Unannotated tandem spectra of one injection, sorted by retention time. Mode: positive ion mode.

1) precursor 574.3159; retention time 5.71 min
m_z: [283.206, 284.209, 255.210, 215.070, 107.049, 574.318, 256.215, 342.242, 267.172, 539.282, 159.116, 433.236, 229.086, 492.240, 285.214, 325.218, 133.101, 185.133, 265.196, 257.226]
y: [999, 215, 147, 90, 87, 54, 48, 46, 35, 34, 33, 32, 32, 29, 28, 27, 25, 24, 21, 20]

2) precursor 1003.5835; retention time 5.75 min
m_z: [502.296, 283.206, 255.211, 503.299, 284.209, 396.254, 256.215, 220.096, 504.302, 161.132, 281.190, 470.269, 241.195, 159.116, 218.081, 397.256, 185.132, 361.252, 213.164, 257.225, 188.070, 265.196, 474.302, 246.076, 186.054, 145.100, 340.155, 131.085]
y: [999, 921, 599, 348, 197, 135, 127, 84, 76, 55, 43, 42, 38, 37, 37, 35, 35, 32, 30, 29, 29, 27, 27, 26, 26, 25, 23, 23]

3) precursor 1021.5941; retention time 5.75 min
m_z: [283.206, 502.296, 255.211, 503.299, 284.209, 396.254, 256.214, 179.070, 520.306, 220.097, 504.301, 189.055, 281.191, 241.194, 161.132, 218.081, 257.224, 361.254, 397.258, 159.116, 470.270, 185.132, 213.164, 521.312, 145.101, 340.156]
y: [999, 779, 508, 260, 205, 122, 101, 91, 80, 64, 52, 46, 41, 34, 32, 31, 31, 28, 28, 27, 25, 24, 24, 22, 22, 22]

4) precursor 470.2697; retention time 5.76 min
m_z: [232.060, 214.050, 255.211, 268.098, 146.060, 233.067, 216.065, 416.221, 215.053, 147.116, 328.130, 145.101, 283.204, 200.070, 161.131, 119.085, 267.124, 452.251, 223.095, 241.194, 159.117, 123.041, 139.076, 133.100, 137.097, 453.266, 199.146, 330.149]
y: [999, 403, 119, 115, 108, 107, 83, 79, 63, 59, 57, 53, 44, 40, 38, 38, 37, 36, 36, 35, 33, 31, 31, 30, 30, 30, 30, 29]

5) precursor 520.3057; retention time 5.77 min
m_z: [283.206, 284.209, 179.071, 255.211, 147.044, 189.054, 119.048, 107.049, 185.133, 159.116, 256.215, 520.303, 161.133, 267.174, 438.230, 199.149, 133.064]
y: [999, 212, 183, 124, 86, 71, 60, 43, 42, 40, 30, 27, 26, 24, 23, 22, 21]

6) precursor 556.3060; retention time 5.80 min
m_z: [283.206, 284.210, 227.143, 175.111, 255.211, 201.128, 107.049, 213.127, 257.225, 121.101, 265.194, 159.081, 556.306, 189.127, 194.045, 241.159, 133.100, 187.112, 241.196, 185.132, 119.085, 161.095, 161.133, 206.044, 215.142, 171.116, 267.174, 432.254]
y: [999, 211, 117, 84, 82, 77, 62, 58, 57, 53, 49, 40, 39, 39, 37, 36, 35, 35, 34, 34, 33, 33, 32, 30, 26, 26, 24, 24]

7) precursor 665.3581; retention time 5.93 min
m_z: [324.123, 283.205, 325.127, 147.044, 665.362, 144.080, 325.215, 107.048, 648.336, 160.076, 188.072, 296.128, 190.086, 647.347, 255.213, 284.210, 288.100, 162.091, 181.082, 123.041, 172.074, 97.065, 306.111, 178.086, 268.098, 649.342, 177.081, 193.082]
y: [999, 293, 272, 144, 141, 121, 109, 100, 92, 82, 81, 75, 70, 67, 60, 54, 53, 52, 51, 49, 45, 41, 37, 37, 34, 34, 34, 32]

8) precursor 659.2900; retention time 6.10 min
m_z: [659.286, 137.056, 209.078, 197.077, 255.118, 123.042, 329.157, 181.084, 123.081, 295.152, 385.184, 341.154, 237.106, 223.092, 195.098, 313.160, 125.059, 211.095, 179.068, 369.189, 179.105, 239.126, 267.121, 657.376, 169.085, 251.130, 239.090, 253.100]
y: [999, 146, 145, 142, 140, 137, 108, 106, 92, 92, 82, 80, 76, 74, 72, 70, 69, 69, 65, 63, 60, 58, 56, 55, 52, 52, 52, 51]

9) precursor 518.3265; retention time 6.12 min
m_z: [283.206, 123.117, 446.401, 284.209, 255.211, 447.402, 380.354, 149.059, 107.048, 123.041, 185.131, 256.215, 81.070, 518.328, 159.115, 199.147, 123.081, 173.061, 265.196, 124.119, 201.128, 515.369, 159.080, 181.082, 188.070, 389.302, 195.102, 149.096]
y: [999, 315, 314, 209, 171, 82, 74, 56, 47, 46, 38, 37, 30, 30, 28, 27, 27, 27, 27, 26, 26, 25, 25, 23, 22, 22, 22, 21]

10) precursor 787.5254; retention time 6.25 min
m_z: [316.248, 298.238, 104.106, 184.073, 317.252, 516.329, 280.227, 309.280, 123.041, 255.118, 299.240, 137.057, 213.149, 181.082, 295.152, 223.093, 195.098, 251.124, 197.078, 253.103, 381.189, 425.214, 237.110, 253.140, 283.202, 341.157, 311.148, 239.091]
y: [999, 393, 254, 216, 206, 180, 111, 85, 83, 78, 72, 70, 68, 65, 57, 54, 53, 49, 47, 45, 44, 44, 44, 43, 41, 38, 38, 36]

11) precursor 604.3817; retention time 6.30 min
m_z: [604.381, 602.368, 548.318, 329.158, 546.303, 123.041, 601.454, 123.079, 255.120, 309.279, 223.098, 602.452, 197.079, 209.078, 267.123, 547.308, 183.060, 313.162, 601.406, 137.056, 95.047, 137.096, 265.107, 169.088, 191.067, 115.074, 345.154, 271.116]
y: [999, 543, 69, 65, 61, 53, 35, 29, 29, 29, 28, 27, 27, 26, 26, 25, 25, 23, 23, 22, 22, 22, 21, 20, 20, 20, 19, 18]

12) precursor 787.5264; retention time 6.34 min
m_z: [316.249, 298.238, 104.107, 317.252, 299.242, 184.073, 213.148, 280.227, 472.288, 283.206, 195.138, 318.256, 255.213]
y: [999, 319, 200, 154, 67, 44, 42, 41, 38, 33, 22, 22, 22]

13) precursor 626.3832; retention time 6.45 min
m_z: [623.032, 123.040, 323.148, 209.079, 195.099, 181.084, 311.147, 223.092, 341.155, 329.152, 197.079, 253.104, 237.111, 295.154, 283.205, 624.036, 123.079, 137.057, 325.162, 165.053, 255.211, 369.190, 109.101, 255.119, 183.062, 353.153, 163.071, 353.199]
y: [999, 384, 313, 272, 261, 261, 209, 202, 193, 192, 174, 170, 168, 155, 152, 142, 142, 140, 136, 132, 130, 125, 121, 121, 119, 117, 112, 110]

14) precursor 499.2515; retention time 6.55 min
m_z: [123.041, 237.112, 209.080, 181.084, 137.057, 255.119, 177.089, 179.107, 121.064, 197.080, 253.100, 497.272, 295.153, 97.064, 163.072, 223.099, 165.093, 251.123, 137.096, 123.081, 139.072, 179.066, 311.149, 499.252, 295.114, 123.115, 138.063, 267.120]
y: [999, 666, 569, 556, 546, 464, 445, 382, 368, 365, 356, 326, 323, 321, 284, 280, 278, 271, 268, 266, 264, 261, 239, 236, 234, 231, 231, 225]

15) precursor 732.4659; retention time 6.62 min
m_z: [732.466, 730.451, 676.404, 677.403, 329.157, 255.122, 184.073, 195.101, 123.042, 387.199, 369.187, 678.404, 137.057, 181.081, 313.161, 283.113, 209.080, 97.064, 197.079, 602.337, 193.084, 295.152, 237.111]
y: [999, 96, 52, 14, 10, 9, 9, 9, 8, 7, 7, 7, 7, 7, 7, 6, 6, 6, 6, 6, 6, 6, 5]

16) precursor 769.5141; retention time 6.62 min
m_z: [283.206, 428.280, 769.518, 429.283, 284.208, 752.490, 282.241, 257.227, 209.077, 329.158, 232.061, 376.139, 753.494, 766.658, 123.041, 197.079, 181.083, 751.503, 348.140, 253.106, 615.383, 255.212, 342.208, 161.134, 430.287, 646.453, 241.195, 470.269]
y: [999, 987, 551, 390, 310, 294, 260, 177, 162, 155, 151, 151, 147, 135, 134, 134, 133, 124, 122, 119, 116, 115, 114, 110, 109, 100, 99, 97]

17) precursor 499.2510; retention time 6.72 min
m_z: [123.041, 237.111, 181.084, 295.152, 137.057, 209.079, 122.097, 193.082, 223.093, 253.104, 195.097, 197.078, 179.105, 255.116, 123.080, 139.076, 235.131, 138.062, 253.141, 163.072, 325.162, 97.065, 251.127, 497.379, 369.188, 497.249, 309.161, 283.117]
y: [999, 669, 556, 440, 411, 402, 392, 390, 389, 366, 341, 334, 279, 272, 241, 227, 219, 217, 214, 213, 200, 199, 198, 197, 196, 190, 188, 184]

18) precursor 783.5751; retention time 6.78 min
m_z: [184.073, 393.298, 413.267, 394.305, 414.268, 123.041, 301.141, 397.187, 391.281, 137.059, 329.159, 195.099, 122.096, 425.214, 237.108, 153.053, 255.119, 209.080, 295.154, 381.193, 453.209, 181.082, 311.146, 193.082, 179.067, 223.092, 235.133, 97.064]
y: [999, 933, 499, 258, 186, 136, 125, 105, 103, 96, 90, 89, 82, 78, 73, 71, 70, 69, 68, 65, 63, 62, 61, 59, 58, 57, 56, 54]

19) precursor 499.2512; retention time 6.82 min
m_z: [123.041, 137.057, 237.110, 181.085, 255.118, 179.068, 195.099, 223.095, 121.062, 193.083, 97.065, 209.078, 183.066, 179.105, 253.105, 139.071, 177.086, 122.096, 251.126, 197.079, 497.266, 309.171, 369.187, 123.079, 295.151, 235.130, 111.079, 137.095]
y: [999, 776, 689, 643, 428, 392, 382, 380, 365, 349, 345, 343, 335, 323, 318, 312, 307, 304, 303, 299, 290, 253, 239, 235, 234, 205, 196, 189]

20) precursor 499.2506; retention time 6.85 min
m_z: [181.084, 123.041, 255.120, 195.099, 237.111, 137.056, 251.125, 179.103, 183.063, 497.267, 123.080, 295.150, 197.078, 209.078, 239.088, 267.119, 177.086, 179.066, 309.166, 235.132, 122.096, 296.156, 293.133, 251.089, 211.096, 237.150, 253.107, 311.147]
y: [999, 927, 777, 663, 615, 531, 517, 424, 402, 400, 394, 390, 388, 369, 339, 333, 328, 327, 315, 305, 302, 302, 261, 259, 250, 243, 231, 230]

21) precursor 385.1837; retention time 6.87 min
m_z: [255.120, 123.041, 183.063, 121.062, 181.083, 179.067, 137.057, 237.110, 123.081, 137.095, 179.107, 97.064, 223.094, 253.103, 109.100, 109.066, 165.051, 383.204, 295.153, 201.131, 138.063, 193.083, 99.043, 113.059, 209.076, 253.138, 311.146, 225.074]
y: [999, 704, 636, 480, 265, 218, 217, 193, 160, 154, 153, 134, 126, 111, 102, 101, 101, 99, 98, 96, 95, 94, 93, 87, 87, 86, 83, 80]

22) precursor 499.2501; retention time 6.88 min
m_z: [237.109, 123.042, 255.121, 181.081, 137.058, 295.149, 179.071, 197.077, 195.099, 497.269, 177.088, 223.097, 497.232, 193.083, 123.081, 221.116, 122.095, 499.254, 309.168, 179.103, 163.072, 209.081, 239.125, 297.133, 283.115, 253.106, 235.131, 251.159]
y: [999, 927, 720, 699, 606, 549, 546, 504, 448, 442, 390, 352, 349, 347, 344, 328, 321, 320, 312, 300, 293, 284, 281, 281, 269, 257, 252, 235]

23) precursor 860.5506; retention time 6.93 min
m_z: [860.550, 858.535, 804.489, 137.055, 209.077, 181.083, 195.099, 443.225, 123.041, 197.078, 193.084, 457.233, 267.123, 253.106, 251.124, 805.500, 325.164, 471.216, 307.150, 295.153, 387.202, 501.264, 415.195, 293.135, 385.180, 499.251, 311.151, 313.161]
y: [999, 94, 23, 14, 14, 12, 11, 11, 11, 9, 9, 9, 8, 8, 8, 8, 8, 8, 7, 7, 7, 7, 7, 7, 6, 6, 6, 6]

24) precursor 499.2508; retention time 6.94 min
m_z: [181.083, 123.041, 295.153, 237.110, 255.121, 179.069, 123.079, 195.100, 209.078, 193.083, 122.096, 499.252, 497.268, 137.058, 235.129, 179.104, 177.088, 369.185, 497.236, 269.133, 121.062, 251.124, 97.065, 253.102, 197.080, 223.095, 164.082, 183.063]
y: [999, 878, 524, 516, 509, 434, 393, 388, 335, 334, 333, 323, 309, 307, 297, 294, 287, 285, 266, 258, 249, 237, 225, 217, 210, 207, 203, 199]

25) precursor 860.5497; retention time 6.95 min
m_z: [860.550, 858.534, 804.490, 195.097, 137.057, 181.084, 197.077, 123.042, 255.120, 295.153, 253.106, 209.078, 237.115, 455.223, 235.131, 858.456, 499.257, 221.113, 459.220, 211.095, 193.084, 251.127, 311.146, 427.196, 267.117, 443.225, 283.111, 485.237]
y: [999, 240, 33, 33, 28, 25, 24, 23, 20, 19, 17, 16, 15, 15, 15, 14, 14, 13, 13, 13, 13, 13, 13, 12, 12, 12, 11, 11]

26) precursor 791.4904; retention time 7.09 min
m_z: [791.492, 735.429, 123.042, 736.435, 255.120, 369.189, 209.079, 137.056, 788.527, 193.085, 237.111, 195.098, 197.077, 329.158, 184.073, 367.174, 789.386, 267.120, 253.107, 223.093, 183.062, 295.154, 393.192, 789.520, 415.195, 211.092, 661.364, 123.080]
y: [999, 48, 32, 20, 16, 15, 14, 14, 12, 11, 11, 11, 10, 10, 9, 9, 9, 9, 8, 8, 8, 8, 8, 7, 7, 7, 7, 7]

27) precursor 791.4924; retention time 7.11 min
m_z: [791.491, 735.431, 788.520, 123.042, 255.119, 415.193, 181.084, 193.083, 137.057, 209.077, 251.126, 787.518, 443.225, 403.197, 369.186, 736.425, 253.136, 269.137, 789.545, 223.091, 197.078, 329.161, 385.183, 311.148, 195.100, 209.115, 237.112, 295.152]
y: [999, 62, 52, 42, 29, 27, 27, 26, 26, 24, 22, 21, 20, 20, 19, 19, 18, 18, 17, 16, 16, 16, 16, 15, 14, 13, 12, 12]

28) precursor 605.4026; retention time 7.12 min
m_z: [605.406, 225.077, 602.439, 603.440, 123.042, 545.382, 329.155, 197.076, 137.057, 255.119, 179.068, 433.259, 313.161, 546.381, 493.276, 193.085, 237.109, 341.157, 207.062, 330.162, 490.308, 307.153, 181.083, 279.156, 122.094, 195.098, 603.377, 209.079]
y: [999, 458, 455, 270, 175, 163, 144, 142, 138, 126, 120, 119, 117, 108, 107, 101, 80, 78, 76, 75, 75, 74, 73, 70, 69, 68, 65, 63]

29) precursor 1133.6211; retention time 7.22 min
m_z: [1133.620, 1084.623, 181.083, 1129.645, 714.445, 1085.669, 1130.680, 1129.706, 311.154, 197.079, 885.523, 297.135, 1061.561, 265.105, 223.090, 1086.656, 1131.676, 255.116, 515.330, 235.134, 1113.651, 267.120, 239.095, 344.221, 253.108, 353.215, 221.117, 1117.536]
y: [999, 16, 12, 11, 8, 8, 8, 8, 7, 7, 7, 6, 6, 6, 6, 6, 6, 6, 6, 6, 6, 6, 6, 6, 5, 5, 5, 5]

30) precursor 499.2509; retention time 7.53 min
m_z: [181.084, 123.041, 255.120, 137.057, 195.100, 122.096, 223.094, 253.106, 209.078, 235.131, 295.151, 165.051, 193.082, 237.109, 211.095, 121.062, 197.079, 311.139, 309.166, 497.270, 139.072, 277.145, 221.114, 237.145, 293.170, 177.091, 251.126, 279.124]
y: [999, 964, 800, 719, 655, 546, 520, 516, 458, 420, 413, 402, 396, 395, 328, 326, 324, 318, 293, 292, 290, 270, 266, 264, 260, 249, 246, 245]

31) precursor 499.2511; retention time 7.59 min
m_z: [123.041, 255.121, 195.099, 181.083, 137.057, 122.096, 179.069, 237.109, 295.155, 193.082, 197.078, 253.103, 309.169, 223.096, 235.130, 251.126, 221.117, 237.147, 121.063, 281.137, 309.136, 267.119, 125.021, 497.233, 179.103, 239.129, 307.153, 253.140]
y: [999, 788, 761, 759, 704, 679, 611, 601, 559, 496, 496, 391, 389, 350, 345, 344, 298, 298, 296, 296, 296, 293, 290, 286, 276, 272, 267, 263]

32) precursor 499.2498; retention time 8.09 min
m_z: [255.120, 123.041, 237.110, 137.057, 181.083, 209.077, 122.095, 183.061, 195.099, 121.062, 193.083, 295.154, 179.068, 223.094, 253.140, 197.076, 253.104, 283.117, 497.269, 499.254, 177.087, 307.148, 235.130, 251.086, 239.123, 497.237, 311.148, 221.116]
y: [999, 978, 952, 760, 740, 676, 527, 522, 519, 496, 473, 460, 459, 453, 453, 408, 372, 368, 339, 335, 303, 303, 293, 285, 284, 270, 268, 260]

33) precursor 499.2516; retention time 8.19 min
m_z: [123.041, 181.084, 137.056, 237.109, 295.153, 255.122, 195.100, 197.079, 179.067, 209.077, 223.094, 183.062, 193.083, 121.061, 179.104, 251.128, 497.266, 239.089, 122.097, 311.145, 265.142, 253.106, 253.141, 499.251, 367.179, 235.130, 293.138, 369.187]
y: [999, 643, 591, 537, 518, 517, 505, 457, 449, 417, 348, 345, 342, 340, 302, 266, 233, 228, 225, 222, 221, 217, 211, 209, 208, 204, 203, 201]

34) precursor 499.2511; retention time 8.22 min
m_z: [181.083, 123.041, 237.110, 295.154, 255.121, 223.093, 209.077, 193.084, 195.098, 197.078, 177.087, 267.126, 253.105, 235.130, 121.064, 499.252, 122.098, 251.124, 183.063, 137.055, 283.115, 211.092, 225.070, 497.254, 179.065, 179.104, 311.146, 239.128]
y: [999, 959, 852, 774, 742, 723, 686, 682, 502, 440, 411, 403, 368, 360, 343, 342, 319, 311, 310, 303, 290, 286, 284, 284, 272, 269, 249, 224]

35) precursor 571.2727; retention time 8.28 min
m_z: [123.041, 137.055, 181.083, 329.158, 237.109, 209.078, 197.078, 122.093, 569.294, 255.123, 195.099, 183.062, 253.104, 269.135, 297.133, 313.158, 239.084, 251.126, 193.081, 165.050, 123.079, 239.126, 221.115, 309.164, 325.162, 367.173, 327.175, 295.148]
y: [999, 854, 853, 613, 592, 492, 450, 437, 423, 399, 367, 363, 346, 332, 332, 332, 303, 299, 292, 284, 283, 282, 274, 274, 256, 253, 246, 236]

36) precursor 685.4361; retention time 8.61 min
m_z: [685.436]
y: [999]

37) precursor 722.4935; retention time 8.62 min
m_z: [685.436, 551.328, 607.392, 686.439, 495.266, 663.456, 608.397, 552.332, 664.459, 496.269, 439.205]
y: [999, 264, 236, 213, 204, 154, 96, 96, 66, 53, 36]

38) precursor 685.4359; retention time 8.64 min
m_z: [685.436]
y: [999]

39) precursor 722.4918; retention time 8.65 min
m_z: [685.436, 686.438, 551.328, 495.267, 607.391, 663.454, 496.269, 608.395, 552.333, 664.458, 439.203]
y: [999, 202, 152, 126, 117, 75, 50, 42, 41, 37, 23]

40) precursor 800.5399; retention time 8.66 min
m_z: [138.091, 136.110, 123.041, 267.121, 195.101, 237.112, 295.157, 181.084, 427.238, 425.219, 251.124, 439.230, 137.057, 253.103, 139.095, 385.182, 209.078, 197.078, 369.190, 297.129, 383.164, 441.213, 121.062, 357.150, 209.113, 269.133, 397.185, 383.207]
y: [999, 217, 180, 127, 102, 96, 95, 93, 92, 91, 87, 85, 79, 79, 78, 77, 73, 68, 63, 61, 61, 60, 59, 58, 56, 56, 56, 55]

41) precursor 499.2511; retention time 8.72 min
m_z: [123.041, 181.084, 223.093, 255.122, 195.101, 237.112, 197.078, 295.151, 137.056, 251.127, 499.251, 179.069, 193.083, 253.103, 209.079, 311.144, 165.052, 267.117, 122.097, 279.120, 325.160, 121.061, 309.166, 369.186, 179.103, 183.065, 239.092, 497.234]
y: [999, 876, 633, 603, 556, 518, 429, 395, 362, 325, 319, 293, 286, 276, 253, 243, 242, 235, 234, 228, 221, 214, 211, 207, 196, 193, 192, 185]

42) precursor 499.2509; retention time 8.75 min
m_z: [123.042, 137.057, 255.121, 181.084, 295.155, 209.079, 197.079, 237.109, 193.085, 195.100, 179.066, 235.129, 497.272, 311.147, 309.164, 499.254, 223.095, 122.097, 211.092, 251.125, 239.123, 179.103, 367.175, 177.088, 239.089, 253.102, 237.143, 163.073]
y: [999, 610, 559, 456, 455, 445, 444, 373, 334, 324, 290, 288, 255, 249, 246, 218, 212, 210, 205, 202, 189, 186, 183, 164, 163, 163, 153, 151]

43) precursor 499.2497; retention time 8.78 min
m_z: [123.040, 237.109, 255.122, 181.083, 223.094, 195.099, 197.077, 137.057, 295.151, 179.102, 209.079, 253.105, 122.095, 179.066, 251.116, 235.129, 121.063, 238.116, 183.065, 499.251, 293.135, 267.121, 177.088, 163.072, 221.116, 253.142, 311.147, 313.159]
y: [999, 594, 568, 563, 531, 484, 479, 468, 442, 358, 348, 333, 303, 290, 280, 270, 270, 230, 224, 217, 210, 204, 199, 196, 195, 186, 181, 179]

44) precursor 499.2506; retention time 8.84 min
m_z: [123.041, 255.122, 237.112, 181.084, 197.079, 369.189, 195.099, 235.135, 309.167, 209.077, 223.095, 179.105, 179.067, 295.154, 137.056, 253.106, 265.104, 121.061, 499.250, 193.085, 497.273, 237.143, 279.120, 177.090, 253.139, 267.120, 122.098, 163.074]
y: [999, 632, 591, 553, 501, 478, 435, 419, 398, 392, 388, 357, 345, 325, 313, 309, 301, 292, 281, 276, 269, 263, 256, 250, 243, 237, 232, 232]

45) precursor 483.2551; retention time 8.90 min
m_z: [123.041, 122.096, 209.077, 237.108, 483.259, 181.083, 223.094, 481.281, 235.130, 137.058, 121.062, 295.152, 179.068, 195.099, 255.121, 283.116, 193.085, 253.105, 277.141, 481.244, 197.078, 139.070, 179.105, 251.127, 235.095, 177.089, 267.119, 221.112]
y: [999, 605, 562, 522, 488, 473, 456, 333, 325, 324, 313, 299, 293, 292, 289, 276, 243, 235, 219, 214, 185, 183, 183, 182, 182, 179, 176, 175]

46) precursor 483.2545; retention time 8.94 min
m_z: [123.041, 237.111, 181.083, 122.095, 137.056, 483.257, 121.061, 295.149, 193.085, 195.100, 209.078, 197.078, 351.181, 221.114, 293.171, 179.066, 251.126, 235.130, 164.080, 255.119, 235.092, 253.106, 223.096, 205.084, 291.157, 239.123, 353.190, 481.243]
y: [999, 619, 479, 420, 347, 297, 273, 272, 269, 250, 244, 230, 224, 222, 221, 219, 217, 211, 206, 203, 169, 167, 160, 146, 140, 136, 136, 135]

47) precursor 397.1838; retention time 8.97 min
m_z: [209.078, 123.041, 207.100, 181.084, 397.186, 223.094, 267.121, 183.062, 255.122, 395.208, 265.105, 195.097, 251.124, 237.110, 163.074, 121.061, 205.080, 394.343, 193.086, 137.057, 307.152, 337.156, 281.102, 179.104, 177.092, 179.070, 309.166, 253.142]
y: [999, 968, 776, 635, 559, 534, 518, 440, 415, 411, 357, 333, 311, 307, 299, 298, 298, 288, 276, 269, 264, 233, 200, 198, 197, 195, 195, 188]

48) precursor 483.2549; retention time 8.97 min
m_z: [123.041, 181.083, 122.095, 209.078, 237.109, 223.095, 295.151, 195.098, 235.131, 483.258, 277.143, 193.085, 481.242, 293.139, 179.068, 179.104, 163.072, 251.126, 177.087, 165.050, 239.088, 291.154, 121.062, 351.182, 221.115, 237.142, 137.058, 255.118]
y: [999, 642, 598, 541, 497, 431, 421, 370, 354, 336, 332, 330, 286, 267, 250, 242, 233, 229, 224, 222, 183, 174, 174, 168, 164, 164, 153, 153]

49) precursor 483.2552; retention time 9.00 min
m_z: [123.041, 122.095, 181.083, 237.109, 209.079, 223.094, 195.100, 295.152, 483.262, 351.176, 193.084, 121.062, 221.114, 251.125, 179.066, 267.122, 137.057, 255.120, 253.141, 277.137, 235.129, 179.102, 253.104, 265.106, 239.126, 481.266, 309.170, 353.192]
y: [999, 792, 736, 722, 553, 549, 426, 407, 375, 359, 345, 337, 329, 326, 312, 308, 300, 295, 290, 278, 256, 240, 240, 228, 224, 213, 208, 204]

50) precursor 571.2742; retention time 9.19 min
m_z: [123.041, 181.083, 329.156, 237.109, 209.078, 195.096, 137.056, 255.120, 267.120, 253.105, 295.151, 197.079, 341.158, 253.141, 223.094, 309.130, 313.162, 193.084, 179.067, 569.293, 325.163, 309.168, 164.081, 191.069, 211.094, 183.062, 307.149, 239.124]
y: [999, 570, 504, 458, 435, 379, 367, 352, 347, 297, 296, 291, 284, 261, 250, 238, 226, 221, 220, 208, 208, 201, 199, 196, 195, 187, 178, 171]

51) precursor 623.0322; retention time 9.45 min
m_z: [623.032, 540.004, 558.015, 477.988, 393.968, 475.990, 415.971, 455.988, 413.979, 541.007, 351.957, 123.080, 331.951, 478.992, 457.990, 289.943, 123.039, 267.943, 323.143, 290.922]
y: [999, 639, 292, 225, 178, 133, 128, 121, 104, 81, 63, 56, 54, 53, 46, 45, 41, 34, 33, 32]

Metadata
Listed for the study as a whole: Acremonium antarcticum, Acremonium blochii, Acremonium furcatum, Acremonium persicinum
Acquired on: impact HD
Preparation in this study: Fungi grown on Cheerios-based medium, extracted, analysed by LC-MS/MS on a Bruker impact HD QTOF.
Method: LC-MS/MS, Bruker impact HD
Medium: Cheerios-based medium
Data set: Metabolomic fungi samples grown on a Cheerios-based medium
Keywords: Metabolomic, fungi, Microbes, Cheerios
